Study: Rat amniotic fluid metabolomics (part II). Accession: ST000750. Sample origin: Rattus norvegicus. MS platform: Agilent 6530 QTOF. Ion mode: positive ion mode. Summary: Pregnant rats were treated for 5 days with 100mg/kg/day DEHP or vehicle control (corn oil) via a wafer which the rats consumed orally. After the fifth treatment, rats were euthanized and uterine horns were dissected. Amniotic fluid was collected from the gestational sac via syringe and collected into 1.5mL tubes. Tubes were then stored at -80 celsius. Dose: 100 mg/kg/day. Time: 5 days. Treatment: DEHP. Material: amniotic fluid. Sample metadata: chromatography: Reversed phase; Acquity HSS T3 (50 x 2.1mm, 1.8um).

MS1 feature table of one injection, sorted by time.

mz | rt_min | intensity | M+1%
128.982 | 28.07 | 2.4e3 | -
305.018 | 28.07 | 2.2e3 | -
688.615 | 28.10 | 2.4e3 | 64
739.598 | 28.10 | 2.3e3 | -
270.935 | 28.12 | 2.0e3 | -
879.745 | 28.13 | 2.2e3 | -
337.234 | 28.14 | 1.9e3 | -
127.964 | 28.15 | 7.8e3 | -
696.571 | 28.15 | 3.8e3 | -
672.619 | 28.17 | 5.5e3 | 60
144.065 | 28.17 | 2.4e3 | -
878.728 | 28.18 | 1.9e3 | -
658.612 | 28.20 | 4.1e3 | -
128.979 | 28.21 | 2.7e3 | -
295.194 | 28.22 | 2.9e3 | -
336.223 | 28.22 | 2.9e3 | -
178.949 | 28.22 | 2.3e3 | -
659.613 | 28.22 | 2.1e3 | 41
158.998 | 28.24 | 2.3e3 | -
127.981 | 28.25 | 5.6e3 | -
133.969 | 28.27 | 2.0e3 | -
128.983 | 28.28 | 2.4e3 | -
603.533 | 28.30 | 3.7e3 | 53
117.957 | 28.30 | 2.7e3 | -
925.725 | 28.30 | 6.4e3 | -
182.971 | 28.34 | 3.4e3 | -
698.594 | 28.35 | 3.1e3 | -
158.994 | 28.35 | 2.4e3 | -
305.018 | 28.35 | 2.2e3 | -
168.015 | 28.35 | 2.0e3 | -
309.209 | 28.35 | 2.9e3 | -
229.942 | 28.37 | 2.8e3 | -
127.956 | 28.38 | 8.1e3 | -
926.729 | 28.38 | 4.3e3 | -
169.081 | 28.39 | 2.2e3 | -
851.710 | 28.40 | 3.8e3 | -
370.355 | 28.41 | 1.9e3 | -
178.949 | 28.43 | 2.0e3 | -
147.957 | 28.45 | 3.1e3 | -
672.579 | 28.45 | 2.1e3 | -
393.296 | 28.45 | 2.0e3 | -
158.995 | 28.50 | 2.6e3 | -
876.714 | 28.50 | 2.2e3 | -
147.953 | 28.52 | 3.3e3 | -
852.712 | 28.55 | 2.2e3 | -
875.710 | 28.55 | 3.7e3 | -
155.128 | 28.55 | 2.8e3 | -
144.065 | 28.59 | 2.4e3 | -
305.018 | 28.59 | 2.2e3 | -
178.953 | 28.60 | 2.0e3 | -
127.981 | 28.60 | 5.8e3 | -
722.591 | 28.63 | 3.9e3 | -
182.973 | 28.63 | 3.1e3 | -
239.153 | 28.63 | 2.0e3 | -
694.562 | 28.64 | 7.0e3 | -
128.983 | 28.64 | 1.9e3 | -
214.983 | 28.64 | 1.9e3 | -
191.023 | 28.66 | 2.0e3 | -
182.971 | 28.66 | 3.1e3 | -
393.298 | 28.71 | 2.0e3 | -
128.980 | 28.72 | 2.0e3 | -
819.621 | 28.73 | 2.5e3 | -
157.086 | 28.73 | 2.2e3 | -
908.775 | 28.76 | 1.9e3 | -
214.983 | 28.79 | 2.0e3 | -
147.956 | 28.81 | 3.2e3 | -
819.617 | 28.82 | 3.7e3 | -
178.950 | 28.82 | 2.2e3 | -
185.110 | 28.84 | 4.0e3 | -
158.995 | 28.84 | 2.5e3 | -
825.692 | 28.84 | 1.9e3 | -
270.935 | 28.85 | 2.0e3 | -
127.980 | 28.86 | 5.7e3 | -
735.557 | 28.87 | 2.2e3 | -
136.062 | 28.87 | 2.0e3 | -
144.065 | 28.90 | 2.4e3 | -
117.956 | 28.91 | 2.9e3 | -
128.980 | 28.93 | 2.5e3 | -
370.355 | 28.93 | 2.0e3 | -
672.613 | 28.93 | 1.9e3 | -
158.993 | 28.94 | 2.8e3 | -
117.958 | 28.94 | 2.2e3 | -
393.297 | 28.94 | 2.0e3 | -
133.969 | 28.95 | 2.0e3 | -
146.961 | 28.96 | 1.9e3 | -
127.967 | 28.99 | 7.1e3 | -
147.953 | 29.00 | 2.9e3 | -
923.711 | 29.00 | 2.6e3 | -
336.223 | 29.01 | 2.9e3 | -
147.956 | 29.02 | 3.5e3 | -
128.984 | 29.03 | 2.3e3 | -
853.724 | 29.04 | 4.0e3 | -
309.212 | 29.09 | 2.8e3 | -
169.082 | 29.10 | 2.0e3 | -
128.978 | 29.11 | 2.0e3 | -
323.228 | 29.12 | 2.3e3 | 29
748.608 | 29.13 | 2.1e3 | -
182.973 | 29.14 | 3.2e3 | -
191.022 | 29.14 | 1.9e3 | -
127.956 | 29.16 | 8.1e3 | -
127.981 | 29.16 | 5.8e3 | -
270.934 | 29.17 | 2.0e3 | -
144.064 | 29.21 | 2.4e3 | -
178.948 | 29.21 | 1.9e3 | -
344.801 | 29.24 | 3.7e3 | 50
650.643 | 29.24 | 3.0e3 | 55
158.996 | 29.25 | 2.7e3 | -
650.647 | 29.26 | 2.8e3 | -
309.211 | 29.26 | 2.5e3 | -
146.959 | 29.26 | 1.9e3 | -
272.947 | 29.28 | 2.7e3 | -
128.980 | 29.33 | 2.4e3 | -
191.022 | 29.34 | 1.9e3 | -
127.980 | 29.36 | 5.5e3 | -
147.953 | 29.37 | 2.7e3 | -
393.298 | 29.37 | 2.0e3 | -
903.735 | 29.37 | 2.0e3 | -
214.984 | 29.37 | 2.0e3 | -
144.065 | 29.38 | 2.5e3 | -
903.743 | 29.38 | 2.1e3 | -
272.947 | 29.40 | 2.8e3 | 31
117.957 | 29.41 | 2.6e3 | -
127.967 | 29.44 | 6.9e3 | -
295.196 | 29.44 | 3.3e3 | -
127.956 | 29.45 | 6.9e3 | -
698.630 | 29.45 | 3.1e3 | -
309.208 | 29.46 | 3.0e3 | -
128.983 | 29.46 | 2.5e3 | -
698.622 | 29.46 | 3.1e3 | -
305.017 | 29.46 | 2.6e3 | -
117.958 | 29.48 | 2.1e3 | -
323.226 | 29.51 | 2.2e3 | -
698.606 | 29.56 | 2.2e3 | -
158.996 | 29.58 | 2.7e3 | -
127.957 | 29.60 | 7.4e3 | -
182.972 | 29.62 | 3.2e3 | -
146.956 | 29.63 | 2.3e3 | -
147.952 | 29.71 | 3.2e3 | -
128.979 | 29.71 | 2.2e3 | -
698.594 | 29.71 | 2.0e3 | -
127.981 | 29.75 | 5.5e3 | -
191.022 | 29.75 | 2.0e3 | -
127.956 | 29.81 | 7.4e3 | -
156.988 | 29.84 | 3.1e3 | -
305.019 | 29.85 | 2.3e3 | -
158.995 | 29.86 | 3.2e3 | -
647.560 | 29.86 | 2.3e3 | 53
158.992 | 29.95 | 2.2e3 | -
